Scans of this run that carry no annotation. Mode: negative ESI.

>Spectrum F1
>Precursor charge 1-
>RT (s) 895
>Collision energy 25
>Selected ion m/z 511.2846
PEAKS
369.1936  4,
368.1906  9,
337.2021  2,
202.8851  2,
202.1135  3,
202.1078  4,
202.1012  10,
202.0788  100,
202.0502  7,
202.0430  2,
202.0384  3,
122.0081  2,
121.0157  2,
120.0122  41

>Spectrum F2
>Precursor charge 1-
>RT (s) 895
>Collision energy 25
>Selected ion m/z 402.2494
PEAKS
214.1530  2,
213.1497  18,
202.1135  3,
202.1074  5,
202.1012  9,
202.0788  100,
202.0500  8

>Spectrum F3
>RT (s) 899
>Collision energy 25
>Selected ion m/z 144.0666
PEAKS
144.0665  100,
115.0982  27,
61.0491  26

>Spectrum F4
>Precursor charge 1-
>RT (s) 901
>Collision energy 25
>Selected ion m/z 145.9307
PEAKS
101.0606  100,
100.9333  80,
88.9904  52,
86.9437  57,
83.0499  82

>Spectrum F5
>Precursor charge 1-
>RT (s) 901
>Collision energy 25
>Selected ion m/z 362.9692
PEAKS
318.9799  26,
202.8869  3,
202.1074  5,
202.1012  10,
202.0788  100,
168.9893  25,
118.9923  9

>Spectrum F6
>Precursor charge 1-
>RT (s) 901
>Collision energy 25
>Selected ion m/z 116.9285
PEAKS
116.9282  100,
99.9255  56,
73.0291  18,
71.0498  2

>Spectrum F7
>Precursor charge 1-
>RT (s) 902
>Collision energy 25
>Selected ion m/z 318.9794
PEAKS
318.9797  64,
202.8880  3,
202.1135  4,
202.1075  5,
202.1011  11,
202.0788  100,
202.0388  3,
168.9893  91,
118.9923  38

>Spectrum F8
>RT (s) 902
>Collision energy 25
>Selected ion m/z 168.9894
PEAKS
168.9893  100,
122.7351  3,
92.8725  4,
91.2217  3,
82.8750  3,
57.1207  3,
55.5910  3,
51.3683  3

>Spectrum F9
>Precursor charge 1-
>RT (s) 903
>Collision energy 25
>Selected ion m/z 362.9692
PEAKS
318.9802  14,
202.1076  4,
202.1010  9,
202.0788  100,
202.0441  4,
168.9893  22,
118.9923  5

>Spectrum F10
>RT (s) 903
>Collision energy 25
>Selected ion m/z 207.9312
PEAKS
202.1074  5,
202.1012  10,
202.0788  100,
202.0432  7,
202.0322  3,
145.9306  4,
117.9355  3,
101.9406  8

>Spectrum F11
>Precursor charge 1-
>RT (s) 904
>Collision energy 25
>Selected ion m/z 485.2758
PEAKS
202.1074  5,
202.1013  11,
202.0788  100

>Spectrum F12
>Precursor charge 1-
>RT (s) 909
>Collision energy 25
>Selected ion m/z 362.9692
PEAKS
319.9833  2,
318.9799  16,
202.8886  3,
202.1199  2,
202.1076  4,
202.1011  9,
202.0788  100,
202.0505  6,
202.0436  5,
168.9893  21,
118.9923  6

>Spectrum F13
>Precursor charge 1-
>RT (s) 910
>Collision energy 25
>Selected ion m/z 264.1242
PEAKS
264.1246  9,
202.8888  3,
202.1192  2,
202.1075  5,
202.1010  10,
202.0788  100,
202.0500  6,
202.0443  6,
180.0665  12,
150.9360  2,
107.0500  2,
100.0766  3

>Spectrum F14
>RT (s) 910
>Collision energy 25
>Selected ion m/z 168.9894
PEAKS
168.9893  100,
118.1780  3,
99.0581  4,
98.4393  3,
73.5363  3,
64.4473  3,
62.4810  3,
55.7289  3

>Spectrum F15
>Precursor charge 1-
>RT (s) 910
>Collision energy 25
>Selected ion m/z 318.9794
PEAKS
318.9797  61,
202.1075  6,
202.1010  11,
202.0788  100,
168.9893  90,
118.9923  38

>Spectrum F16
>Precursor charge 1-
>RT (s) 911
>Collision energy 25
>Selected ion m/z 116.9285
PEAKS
116.9282  100,
99.9255  47,
99.0084  2,
73.0291  15,
71.0500  2

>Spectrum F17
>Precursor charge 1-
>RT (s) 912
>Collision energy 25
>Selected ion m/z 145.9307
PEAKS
123.9588  53,
101.0606  100,
100.9335  68,
85.0099  44,
83.0499  86

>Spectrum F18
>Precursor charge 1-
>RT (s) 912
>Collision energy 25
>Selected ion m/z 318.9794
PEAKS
318.9796  41,
202.8894  2,
202.1138  2,
202.1075  6,
202.1009  10,
202.0788  100,
169.9930  3,
168.9893  56,
118.9923  24

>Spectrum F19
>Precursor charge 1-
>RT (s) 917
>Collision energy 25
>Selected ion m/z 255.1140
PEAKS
255.1142  9,
240.0908  6,
212.1081  7,
202.8876  3,
202.1012  10,
202.0788  100,
202.0504  7,
197.0847  3

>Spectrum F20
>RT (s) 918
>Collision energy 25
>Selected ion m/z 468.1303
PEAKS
440.1359  6,
422.2634  33,
421.2599  63,
394.1302  6,
202.8883  3,
202.1144  4,
202.1074  5,
202.1011  11,
202.0788  100,
96.9599  3

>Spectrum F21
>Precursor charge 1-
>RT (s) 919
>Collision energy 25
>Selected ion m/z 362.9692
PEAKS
318.9798  33,
202.8883  3,
202.1077  6,
202.1010  12,
202.0788  100,
202.0433  5,
168.9893  33,
118.9923  11

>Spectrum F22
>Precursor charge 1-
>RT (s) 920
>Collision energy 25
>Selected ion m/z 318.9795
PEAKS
318.9798  76,
202.1138  4,
202.1074  5,
202.1009  10,
202.0788  99,
202.0383  3,
168.9893  100,
124.0767  2,
120.0816  3,
118.9923  36

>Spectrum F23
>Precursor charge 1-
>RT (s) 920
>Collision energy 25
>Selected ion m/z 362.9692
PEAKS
318.9801  20,
202.1135  3,
202.1073  5,
202.1012  10,
202.0788  100,
202.0383  3,
168.9893  24,
150.9385  2,
118.9923  8

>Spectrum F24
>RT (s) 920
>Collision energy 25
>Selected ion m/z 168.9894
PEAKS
168.9894  100,
115.6284  3,
58.5581  3,
51.5734  3

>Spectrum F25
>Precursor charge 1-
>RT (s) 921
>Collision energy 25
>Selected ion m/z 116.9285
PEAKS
116.9282  100,
99.9255  47,
99.0085  1,
73.0291  16,
71.0498  1

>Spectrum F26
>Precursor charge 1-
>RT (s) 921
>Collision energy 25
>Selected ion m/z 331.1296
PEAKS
255.1143  19,
240.0908  3,
212.1083  5,
202.8885  3,
202.1073  4,
202.1011  11,
202.0788  100,
202.0497  7,
202.0449  4,
150.9424  2,
150.9363  2

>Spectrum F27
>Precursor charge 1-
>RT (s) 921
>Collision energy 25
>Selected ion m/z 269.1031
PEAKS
269.1032  5,
225.1132  9,
202.1188  2,
202.1150  2,
202.1074  4,
202.1011  10,
202.0788  100,
202.0499  8,
202.0447  5,
181.1234  16

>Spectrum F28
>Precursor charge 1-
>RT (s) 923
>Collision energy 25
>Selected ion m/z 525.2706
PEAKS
525.2719  11,
202.8872  4,
202.1135  3,
202.1075  4,
202.1011  10,
202.0788  100,
202.0501  9

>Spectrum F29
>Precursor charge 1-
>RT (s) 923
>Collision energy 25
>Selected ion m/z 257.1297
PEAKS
257.1299  22,
242.1062  2,
228.0913  3,
202.1136  3,
202.1011  10,
202.0788  100,
202.0500  8

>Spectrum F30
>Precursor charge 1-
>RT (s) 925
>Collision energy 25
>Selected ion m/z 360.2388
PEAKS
202.8874  2,
202.1074  4,
202.1012  11,
202.0788  100,
202.0500  9,
201.0709  2,
171.1389  8

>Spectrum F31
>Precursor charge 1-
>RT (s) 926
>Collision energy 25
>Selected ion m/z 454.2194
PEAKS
454.2206  4,
202.1145  2,
202.1073  4,
202.1013  11,
202.0788  100,
202.0498  7,
202.0444  3,
114.0558  5,
100.0400  4

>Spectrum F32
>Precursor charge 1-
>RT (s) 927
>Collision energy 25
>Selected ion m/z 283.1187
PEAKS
283.1190  12,
239.1654  5,
239.1292  16,
202.8869  3,
202.1126  2,
202.1079  5,
202.1011  8,
202.0788  100,
202.0384  3

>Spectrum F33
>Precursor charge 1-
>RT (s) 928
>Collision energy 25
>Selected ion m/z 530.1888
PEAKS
202.1079  4,
202.1012  10,
202.0788  100,
202.0503  7,
96.9598  6

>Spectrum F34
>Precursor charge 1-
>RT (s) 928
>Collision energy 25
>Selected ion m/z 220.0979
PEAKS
220.0981  9,
202.8871  3,
202.1131  2,
202.1074  5,
202.1011  11,
202.0788  100,
202.0428  3,
202.0388  3,
164.0717  10,
147.0449  5,
91.0550  3,
84.0451  3

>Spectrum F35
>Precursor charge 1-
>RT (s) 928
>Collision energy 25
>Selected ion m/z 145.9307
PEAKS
106.8454  31,
101.0606  69,
100.9334  57,
83.0499  100,
79.9059  31,
73.9684  30,
62.8867  31

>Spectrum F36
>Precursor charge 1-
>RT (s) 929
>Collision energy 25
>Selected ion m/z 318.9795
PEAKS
318.9798  67,
257.1292  3,
231.1500  2,
202.1138  3,
202.1074  4,
202.1012  10,
202.0788  92,
202.0384  3,
168.9893  100,
118.9923  38

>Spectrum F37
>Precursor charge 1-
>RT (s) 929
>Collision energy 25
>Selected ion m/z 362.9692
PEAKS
319.9825  3,
318.9800  31,
202.8890  3,
202.1077  6,
202.1012  10,
202.0788  100,
202.0438  6,
168.9893  32,
118.9923  12

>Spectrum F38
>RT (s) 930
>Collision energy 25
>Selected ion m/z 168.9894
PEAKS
168.9893  100,
161.6662  3,
119.0007  3,
114.7485  3,
75.6376  3,
71.9999  3,
57.1238  3,
51.6522  3

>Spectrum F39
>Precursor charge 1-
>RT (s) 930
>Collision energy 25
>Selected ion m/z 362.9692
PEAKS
318.9801  19,
202.8884  3,
202.1134  3,
202.1075  4,
202.1011  9,
202.0788  100,
202.0505  6,
202.0431  3,
202.0387  2,
168.9893  26,
118.9923  7

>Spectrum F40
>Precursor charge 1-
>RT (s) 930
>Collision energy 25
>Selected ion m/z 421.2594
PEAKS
421.2602  9,
202.1135  3,
202.1075  4,
202.1011  10,
202.0788  100

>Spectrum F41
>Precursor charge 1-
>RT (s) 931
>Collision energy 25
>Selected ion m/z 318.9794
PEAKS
318.9798  38,
202.8867  3,
202.1136  4,
202.1075  6,
202.1012  11,
202.0959  13,
202.0788  100,
169.9925  2,
168.9893  67,
146.9387  2,
118.9924  26

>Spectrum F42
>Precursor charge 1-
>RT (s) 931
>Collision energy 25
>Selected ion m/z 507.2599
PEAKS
507.2613  9,
202.1143  3,
202.1012  11,
202.0788  100,
202.0498  9,
193.0354  18,
131.0348  2,
113.0241  3

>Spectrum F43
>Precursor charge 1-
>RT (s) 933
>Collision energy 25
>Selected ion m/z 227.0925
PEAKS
202.1011  10,
202.0788  100,
183.1026  2,
139.1126  13

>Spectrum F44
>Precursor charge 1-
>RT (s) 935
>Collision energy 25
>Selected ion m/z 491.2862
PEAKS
329.2337  9,
202.8889  3,
202.1074  4,
202.1012  11,
202.0788  100,
202.0443  5

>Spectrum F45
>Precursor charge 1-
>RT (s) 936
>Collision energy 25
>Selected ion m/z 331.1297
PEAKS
255.1142  15,
202.8883  3,
202.1140  3,
202.1012  12,
202.0788  100,
202.0309  4

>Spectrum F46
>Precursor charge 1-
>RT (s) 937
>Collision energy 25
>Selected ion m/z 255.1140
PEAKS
255.1142  23,
240.0905  3,
212.1083  3,
202.1076  4,
202.1011  10,
202.0788  100,
202.0505  7,
202.0319  3

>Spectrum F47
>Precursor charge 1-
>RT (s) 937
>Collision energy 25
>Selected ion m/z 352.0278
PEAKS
324.0331  3,
306.0232  4,
262.0334  2,
218.0430  5,
202.1077  5,
202.1010  9,
202.0788  100,
202.0437  5,
150.9381  2

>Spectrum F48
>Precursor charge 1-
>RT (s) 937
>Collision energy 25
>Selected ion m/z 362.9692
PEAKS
319.9836  2,
318.9797  37,
202.1076  6,
202.1011  12,
202.0788  100,
202.0434  4,
168.9893  40,
118.9923  11

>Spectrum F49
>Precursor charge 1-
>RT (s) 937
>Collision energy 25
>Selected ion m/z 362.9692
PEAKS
318.9799  18,
202.8874  3,
202.1133  2,
202.1078  6,
202.1011  9,
202.0788  100,
202.0432  2,
202.0384  3,
168.9893  25,
118.9923  8

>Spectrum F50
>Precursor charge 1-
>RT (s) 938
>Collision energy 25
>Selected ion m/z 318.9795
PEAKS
318.9799  41,
202.1134  3,
202.1074  6,
202.1011  11,
202.0788  100,
202.0390  2,
169.9927  3,
168.9893  58,
146.9385  4,
118.9923  26,
102.9487  2

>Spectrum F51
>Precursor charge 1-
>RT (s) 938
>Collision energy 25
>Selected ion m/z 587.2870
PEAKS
287.1404  11,
255.1505  7,
243.1509  4,
241.1345  3,
202.1135  3,
202.1078  3,
202.1012  10,
202.0788  100,
202.0501  8,
120.0816  4

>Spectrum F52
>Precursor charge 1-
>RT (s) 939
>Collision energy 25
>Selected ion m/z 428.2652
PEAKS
239.1655  13,
202.1134  4,
202.1074  4,
202.1013  9,
202.0788  100,
202.0431  3,
202.0384  2,
202.0250  3

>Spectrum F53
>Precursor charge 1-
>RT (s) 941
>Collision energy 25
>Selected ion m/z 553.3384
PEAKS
507.2294  4,
202.8879  4,
202.1074  4,
202.1012  11,
202.0788  100,
202.0504  6,
130.0589  2,
129.0555  57

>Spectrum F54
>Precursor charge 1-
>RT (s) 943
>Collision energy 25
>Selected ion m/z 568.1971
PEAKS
568.1989  26,
523.2015  7,
522.1953  4,
492.1834  3,
478.2025  5,
477.1946  3,
476.1878  3,
202.8879  3,
202.1199  2,
202.1079  5,
202.1011  10,
202.0788  100,
202.0434  5

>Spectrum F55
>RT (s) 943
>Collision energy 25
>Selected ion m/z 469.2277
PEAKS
424.2784  11,
423.2751  100,
202.0788  5

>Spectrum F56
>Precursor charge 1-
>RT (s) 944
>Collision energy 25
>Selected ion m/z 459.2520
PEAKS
459.2535  5,
423.2764  4,
202.8886  4,
202.1079  6,
202.1012  10,
202.0788  100,
202.0433  5,
128.0351  2

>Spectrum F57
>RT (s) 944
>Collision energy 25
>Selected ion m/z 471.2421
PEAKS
471.2423  8,
425.2816  29,
424.2789  100,
423.2756  6,
202.1011  4,
202.0788  36

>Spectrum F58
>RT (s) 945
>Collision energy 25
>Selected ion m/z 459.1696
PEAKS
459.1705  19,
423.2759  2,
202.1136  3,
202.1074  4,
202.1010  9,
202.0788  100,
202.0502  7,
202.0387  3,
128.0352  2

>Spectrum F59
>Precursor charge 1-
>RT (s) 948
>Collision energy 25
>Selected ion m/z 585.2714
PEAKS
585.2729  13,
542.2869  4,
541.2838  19,
418.2143  5,
375.2302  2,
374.2243  7,
287.1404  24,
255.1507  7,
243.1504  4,
241.1348  11,
202.1136  4,
202.1078  4,
202.1012  11,
202.0788  100,
202.0502  7,
202.0383  5,
122.0609  4,
120.0816  4

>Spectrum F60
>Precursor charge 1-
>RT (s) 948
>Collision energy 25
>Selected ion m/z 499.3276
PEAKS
499.3290  6,
453.3209  2,
202.1135  3,
202.1074  5,
202.1013  9,
202.0788  100

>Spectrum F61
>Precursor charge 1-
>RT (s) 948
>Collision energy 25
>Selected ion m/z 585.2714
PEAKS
542.2867  5,
541.2843  5,
375.2297  2,
374.2246  3,
288.1442  4,
287.1404  13,
255.1505  4,
241.1347  6,
202.1142  3,
202.1013  9,
202.0788  100,
202.0500  8,
122.0608  3,
120.0816  4

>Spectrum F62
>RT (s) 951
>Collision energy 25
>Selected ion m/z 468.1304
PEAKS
423.2765  4,
421.2601  5,
394.1314  3,
255.1503  3,
202.8891  3,
202.1074  5,
202.1012  10,
202.0788  100,
202.0433  4,
202.0384  2,
96.9597  4

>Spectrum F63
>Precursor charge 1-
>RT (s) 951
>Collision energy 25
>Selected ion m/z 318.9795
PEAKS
318.9798  67,
202.8882  3,
202.1074  5,
202.1013  11,
202.0788  80,
168.9893  100,
118.9923  37

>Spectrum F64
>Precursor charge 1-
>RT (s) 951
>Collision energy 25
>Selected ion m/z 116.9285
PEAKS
116.9282  100,
99.9255  52,
99.0083  1,
73.0291  19,
71.0500  2

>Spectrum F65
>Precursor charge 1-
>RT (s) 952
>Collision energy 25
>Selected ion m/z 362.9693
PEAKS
319.9832  3,
318.9797  36,
202.8874  2,
202.1141  5,
202.1074  4,
202.1012  11,
202.0788  100,
168.9893  39,
118.9923  12

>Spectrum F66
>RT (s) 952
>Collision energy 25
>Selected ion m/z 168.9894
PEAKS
168.9894  100,
150.9362  5,
150.0599  3,
110.0333  3

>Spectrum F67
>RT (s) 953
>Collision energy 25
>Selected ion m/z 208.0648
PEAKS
208.0650  28,
202.1074  5,
202.1011  10,
202.0788  100,
202.0442  5,
150.9378  2,
145.9308  2,
101.9406  5,
79.9570  5

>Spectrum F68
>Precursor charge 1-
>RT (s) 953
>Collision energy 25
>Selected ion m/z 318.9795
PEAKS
318.9797  47,
202.1075  6,
202.1012  11,
202.0788  100,
186.9336  2,
169.9927  5,
168.9893  78,
146.9383  4,
118.9923  30

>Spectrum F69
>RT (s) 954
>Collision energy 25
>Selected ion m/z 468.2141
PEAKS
423.2760  10,
421.2597  3,
344.1336  2,
343.1302  3,
256.1545  2,
255.1505  9,
202.1077  5,
202.1011  9,
202.0788  100,
202.0505  6,
202.0442  5,
96.9598  5

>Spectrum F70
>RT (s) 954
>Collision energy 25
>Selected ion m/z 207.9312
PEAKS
202.8881  3,
202.1011  11,
202.0788  100,
202.0500  8,
201.0712  3,
145.9306  4,
106.9805  3,
101.9406  4,
79.9569  4

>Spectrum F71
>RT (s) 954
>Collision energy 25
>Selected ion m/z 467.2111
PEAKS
421.2601  8,
394.1307  3,
376.1197  3,
344.1344  2,
343.1302  7,
299.1400  2,
256.1543  4,
255.1505  17,
202.8865  3,
202.1074  5,
202.1012  10,
202.0788  100,
202.0434  6,
96.9597  4

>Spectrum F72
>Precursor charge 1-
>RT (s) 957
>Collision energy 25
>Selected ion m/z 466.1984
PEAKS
344.1338  2,
343.1301  14,
299.1401  3,
255.1505  21,
202.8876  3,
202.1074  4,
202.1012  9,
202.0788  100,
202.0498  6,
202.0446  5,
122.0609  3,
96.9598  4

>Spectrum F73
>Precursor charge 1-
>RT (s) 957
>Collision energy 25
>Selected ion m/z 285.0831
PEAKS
239.0778  5,
221.0672  4,
202.1075  4,
202.1010  10,
202.0788  100,
202.0505  6

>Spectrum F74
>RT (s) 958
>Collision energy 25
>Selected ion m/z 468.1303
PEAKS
394.1303  3,
376.1190  2,
344.1337  3,
343.1299  4,
256.1539  3,
255.1504  12,
202.1073  4,
202.1011  10,
202.0788  100,
202.0444  4,
202.0381  3,
201.0713  2,
96.9597  5

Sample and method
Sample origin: Homo sapiens
Mass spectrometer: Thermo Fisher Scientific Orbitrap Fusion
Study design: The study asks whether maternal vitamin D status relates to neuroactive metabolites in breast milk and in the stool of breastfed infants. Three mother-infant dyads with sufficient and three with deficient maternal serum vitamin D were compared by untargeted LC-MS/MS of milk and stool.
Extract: methanol
Material: infant stool
Clinical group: maternal vitamin D deficient (25-D <20 ng/mL)
Sample: chromatography: Reversed phase; Phenomenex Luna C18 (100 mm x 1 mm, 3-micron, 100 angstrom Pore); vitamin d status: Low
Data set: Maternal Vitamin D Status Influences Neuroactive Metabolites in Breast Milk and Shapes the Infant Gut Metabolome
